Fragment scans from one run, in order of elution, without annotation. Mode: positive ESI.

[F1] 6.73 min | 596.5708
strong (>30%): 325.2375 353.2665 519.4431 596.5759
medium (5-30%): 59.0629 135.1203 209.1859 237.2246 299.2219 379.2836 381.2971 491.4162 561.4797
weak (<5%): 339.2879 409.3300 547.5181 579.4453 579.4694

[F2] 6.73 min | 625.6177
strong (>30%): 608.3961
medium (5-30%): 440.2060 495.2569 496.2680 551.3199 552.3310
weak (<5%): 88.1136 264.2660 313.2653 384.1527 439.1844 440.2155 496.2441 567.4235

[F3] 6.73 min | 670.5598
strong (>30%): 381.3034 670.5648
medium (5-30%): 253.2141 299.2199 383.3119 383.3266 397.2951 409.3383 425.3344 453.3614 493.4333 537.4492 565.4858 629.3715 635.5338 653.5184 653.5573
weak (<5%): 465.4055

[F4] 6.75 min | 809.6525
strong (>30%): 184.0736 809.6492
medium (5-30%): 626.5233 750.5116
weak (<5%): 146.9813 493.3813 494.3950 603.5369 604.5381 625.5252 749.5138 774.6270 791.6491 807.0043

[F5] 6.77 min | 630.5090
strong (>30%): 285.2421 595.4669 613.4899 630.5095
medium (5-30%): 173.1375 293.2343 311.2342 385.2816
weak (<5%): 95.0889 171.1205 181.1002 185.1300 197.1330 211.2039 283.2176 283.2408 293.2168 339.2811

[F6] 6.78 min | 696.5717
strong (>30%): 423.3150 581.5425 591.4965 661.5422 679.5569 696.5761
medium (5-30%): 383.3159 397.2943 407.3103 409.3264 425.3308 435.3419 579.5399
weak (<5%): 254.2518 328.2959 573.4677 580.5502 637.4257

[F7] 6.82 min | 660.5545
strong (>30%): 660.5488
medium (5-30%): 467.3741 658.4385
weak (<5%): 227.1869 229.2017 313.2859 377.2727 578.4286 642.5622 643.5142

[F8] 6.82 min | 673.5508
strong (>30%): 673.5456
medium (5-30%): 59.0644 384.3178 419.2709 550.4941 588.4687 656.5720
weak (<5%): 59.0712 309.2842 382.2997 383.3219 384.2985 399.2491 521.4493 522.4602 550.4734 655.4957 655.5535

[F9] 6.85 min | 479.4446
strong (>30%): 207.1743 479.4489
medium (5-30%): 88.1135 89.1162 123.1214 165.0927 223.2071 430.3825
weak (<5%): 83.0860 95.0851 95.0934 135.1150 164.0824 177.0992 189.1570 281.2447 430.3680 443.4037

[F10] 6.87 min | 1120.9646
strong (>30%): 521.4612 547.4693 582.5096
medium (5-30%): 285.2436 311.2608 337.2733 339.2886 539.4723 556.4968 565.4874 1120.9806
weak (<5%): 283.2221 283.2339 309.2745 313.2843 323.2405 539.4887 565.5046

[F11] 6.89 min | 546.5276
strong (>30%): 511.4604 546.5195
medium (5-30%): 262.2511 286.2498 287.2490 300.2594 301.2672 528.5106
weak (<5%): 71.0888 272.2321 280.2546 285.2413 286.2586 299.2648 405.3538 405.3679 447.3863 529.3940

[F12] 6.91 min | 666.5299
strong (>30%): 547.4644 621.3073 666.5233
medium (5-30%): 102.1302 271.2038 309.2680 311.3017 367.2503 369.2644 395.2686 400.2884 421.2964 509.1736 547.0281 547.4878 551.5052 565.2401
weak (<5%): 100.1135

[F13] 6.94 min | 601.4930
strong (>30%): 601.4914
weak (<5%): 107.0885 165.1315 305.1683 429.3838 430.3840 445.3703 491.4112 501.3871 501.4052 513.3804 566.4942

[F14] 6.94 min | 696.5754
strong (>30%): 581.5435 591.5027 696.5699
medium (5-30%): 279.2306 383.3161 397.2865 409.3332 423.3121 425.3396 563.4761 575.5006 579.5256 661.5482 679.4814 679.5388
weak (<5%): 381.3008 479.3404 521.4634

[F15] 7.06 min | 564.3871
strong (>30%): 415.3565 564.3881
medium (5-30%): 151.0757 191.1005 416.3656
weak (<5%): 149.0951 149.1028 177.0977 203.1002 205.1206 397.3462 547.4838

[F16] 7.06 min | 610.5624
strong (>30%): 575.4954
medium (5-30%): 311.2592 312.2615 313.2689 314.2774 315.2814 336.2611 337.2700 338.2776 339.2802 593.5049
weak (<5%): 261.2207 262.2250 263.2350 335.2598 505.4255 573.4862 574.4922

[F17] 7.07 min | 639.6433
strong (>30%): 622.3121
medium (5-30%): 88.1133 510.1866 534.5221 566.2565 639.6368
weak (<5%): 223.0523 264.2673 279.1171 337.2662 354.2812 454.1179 509.1778 534.5056 534.5500 565.2507 566.2314 622.4155

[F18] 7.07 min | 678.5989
strong (>30%): 88.1116 678.5983
medium (5-30%): 341.2952 549.3099 580.5306 605.3803 643.5464 661.4316 661.4562 661.5441
weak (<5%): 580.5537

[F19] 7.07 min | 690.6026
strong (>30%): 100.1133 690.5958
medium (5-30%): 317.1661 318.1962 327.2926 374.2139 378.2647 549.5068 575.4956 575.5125 630.4488
weak (<5%): 83.0830 313.2705 320.2009 375.2172 430.3635 549.4588 673.4753

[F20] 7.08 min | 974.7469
strong (>30%): 974.7434
medium (5-30%): 283.2679 309.2796
weak (<5%): 171.1171 293.0162 367.2340 788.6134

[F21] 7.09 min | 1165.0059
strong (>30%): 574.5121 613.4789 1165.0059
weak (<5%): 313.2945 572.4780 611.5320 614.4744 614.4968 615.4841 720.5499

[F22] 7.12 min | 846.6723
strong (>30%): 788.6156
medium (5-30%): 184.0737 575.5049 601.5184 661.5999 811.6345 829.6425
weak (<5%): 529.3694 531.4015 533.4088 549.3818 549.4950 573.4750 603.5302 659.5940 705.5800 811.5932 828.6790

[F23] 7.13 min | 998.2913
strong (>30%): 998.2878
medium (5-30%): 281.0529 341.0178 355.0681 371.1023 429.0872 445.1221 503.1053 963.2562
weak (<5%): 223.0639 267.0020 341.0003 519.1375 593.1500 651.1403 725.1453 963.2277 980.7136

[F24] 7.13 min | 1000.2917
strong (>30%): 1000.2881
medium (5-30%): 309.2783 355.0698 371.1052 373.0998 431.0885 965.2576
weak (<5%): 281.0499 342.0143 356.0780 357.0657 372.1053 429.0838 430.0874 446.1197 447.1163 503.1140 505.1045

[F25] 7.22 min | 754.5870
strong (>30%): 337.2743 365.3037 391.3196 613.5533
medium (5-30%): 339.2876 362.2787 363.2856 364.2602 390.2732 392.2932 418.3068 455.3421 481.3492 514.3377 577.5171 719.5927 736.5507 737.5355

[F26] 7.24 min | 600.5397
strong (>30%): 326.2398 327.2479 328.2580 354.2733 355.2783 382.3044 383.3073 411.3401 495.4324 523.4618
medium (5-30%): 300.2248 325.2368 329.2597 356.2894 357.2890 381.3022 410.3345 494.4291

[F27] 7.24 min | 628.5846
strong (>30%): 88.1139 628.5898
medium (5-30%): 88.0771 360.2633 593.5234

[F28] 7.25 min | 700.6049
strong (>30%): 383.3154 409.3292 411.3483 549.4874 577.5247 665.5679 700.5978
medium (5-30%): 337.2771 364.2578 523.4662 567.4974 580.4413 595.5038 640.4639 665.5389 683.5339 683.5643 683.5887

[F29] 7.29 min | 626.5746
strong (>30%): 59.0649 353.2653 354.2725 355.2733 549.4825
medium (5-30%): 60.0861 237.2245 238.2260 311.2577 313.2752 381.3028 383.3141 520.4346 521.4466 548.4635 591.5087 591.5334 609.4987

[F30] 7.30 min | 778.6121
strong (>30%): 387.2899 392.2917
medium (5-30%): 361.2742 505.3522 510.2972 599.5066 637.5488
weak (<5%): 294.3167 311.2437 359.2596 507.3640 549.4865 573.4840 575.5063 575.5298 577.5082 760.5588 761.6049

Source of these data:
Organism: Homo sapiens
Treatment: vehicle control (untreated)
Method: positive ion mode
Material: white adipose tissue
Dataset: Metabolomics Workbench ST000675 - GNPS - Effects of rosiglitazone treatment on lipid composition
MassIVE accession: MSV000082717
